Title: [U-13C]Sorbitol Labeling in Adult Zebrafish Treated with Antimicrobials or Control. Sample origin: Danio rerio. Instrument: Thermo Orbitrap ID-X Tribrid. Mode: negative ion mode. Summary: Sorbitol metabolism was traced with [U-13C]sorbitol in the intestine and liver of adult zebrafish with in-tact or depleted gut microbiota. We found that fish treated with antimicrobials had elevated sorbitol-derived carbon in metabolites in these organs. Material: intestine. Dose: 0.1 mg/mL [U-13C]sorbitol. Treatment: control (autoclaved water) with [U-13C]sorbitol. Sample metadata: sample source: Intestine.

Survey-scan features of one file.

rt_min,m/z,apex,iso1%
1.96,816.575,1.3e4,47
1.96,531.201,6.6e3,-
1.96,172.958,6.1e3,-
1.96,86.000,4.0e3,-
1.96,170.997,9.5e3,-
1.96,174.987,5.6e3,-
1.96,166.054,5.0e3,-
1.96,531.421,5.0e3,-
1.96,173.045,4.6e3,-
1.96,226.989,4.6e3,-
1.97,117.056,2.4e4,-
1.97,531.247,2.2e4,36
1.97,169.017,1.0e4,-
1.97,99.020,6.5e3,-
1.97,250.092,5.0e3,-
1.97,360.185,4.9e3,-
1.98,158.054,2.0e4,-
1.98,543.300,1.7e4,-
1.98,531.236,1.6e4,50
1.98,274.112,1.4e4,-
1.98,496.273,1.4e4,-
1.98,307.954,1.0e4,-
1.98,241.217,1.0e4,-
1.98,135.971,8.0e3,-
1.98,531.819,7.7e3,-
1.98,142.051,6.2e3,-
1.98,114.936,5.7e3,-
1.99,220.065,1.4e4,-
1.99,199.061,7.8e3,-
1.99,135.030,7.5e3,-
1.99,95.951,7.4e3,-
1.99,173.995,7.3e3,-
1.99,72.993,7.0e3,-
1.99,269.248,6.7e3,-
1.99,157.006,4.5e3,-
1.99,532.327,8.3e4,-
1.99,96.970,8.2e4,-
1.99,532.321,6.4e4,-
1.99,613.303,5.0e4,-
1.99,131.071,1.9e4,-
1.99,174.956,1.6e4,-
1.99,128.035,1.5e4,-
1.99,75.009,1.2e4,-
1.99,211.061,1.2e4,-
1.99,530.782,1.1e4,-
1.99,353.162,1.1e4,-
1.99,524.301,8.7e3,-
1.99,363.168,5.5e3,-
2.00,217.003,6.5e4,-
2.00,531.344,3.9e4,-
2.00,78.959,3.6e4,-
2.00,73.030,2.2e4,-
2.00,201.025,1.8e4,-
2.00,292.122,1.7e4,-
2.00,105.970,1.5e4,-
2.00,259.064,1.4e4,-
2.00,531.689,1.2e4,-
2.00,341.084,8.5e3,-
2.00,296.096,8.3e3,-
2.00,329.152,7.4e3,-
2.00,223.020,7.2e3,-
2.00,380.175,7.1e3,-
2.00,298.157,6.3e3,-
2.01,234.080,1.2e5,-
2.01,518.288,2.9e4,-
2.01,87.003,1.3e4,-
2.01,535.313,1.2e4,-
2.01,229.054,1.1e4,-
2.01,605.406,1.0e4,-
2.01,99.009,8.6e3,-
2.01,76.970,8.5e3,-
2.01,528.272,7.7e3,-
2.01,300.127,6.6e3,-
2.01,161.045,6.3e3,-
2.01,147.946,5.5e3,-
2.01,531.269,1.1e5,25
2.01,532.279,8.1e4,-
2.01,173.424,3.4e4,-
2.01,151.043,3.1e4,-
2.01,546.284,1.6e4,-
2.01,614.306,1.6e4,-
2.01,517.313,1.4e4,-
2.01,517.301,1.3e4,-
2.01,116.072,1.2e4,-
2.01,502.293,9.4e3,-
2.01,328.099,7.8e3,-
2.01,342.138,7.2e3,-
2.01,78.919,7.0e3,-
2.01,341.270,6.1e3,-
2.01,128.573,6.0e3,-
2.01,128.571,5.8e3,-
2.01,215.092,4.5e3,-
2.02,531.263,5.6e4,51
2.02,132.951,2.0e4,-
2.02,121.039,1.7e4,-
2.02,83.025,1.7e4,-
2.02,115.040,1.6e4,-
2.02,531.522,1.4e4,-
2.02,177.092,1.4e4,-
2.02,320.153,1.2e4,-
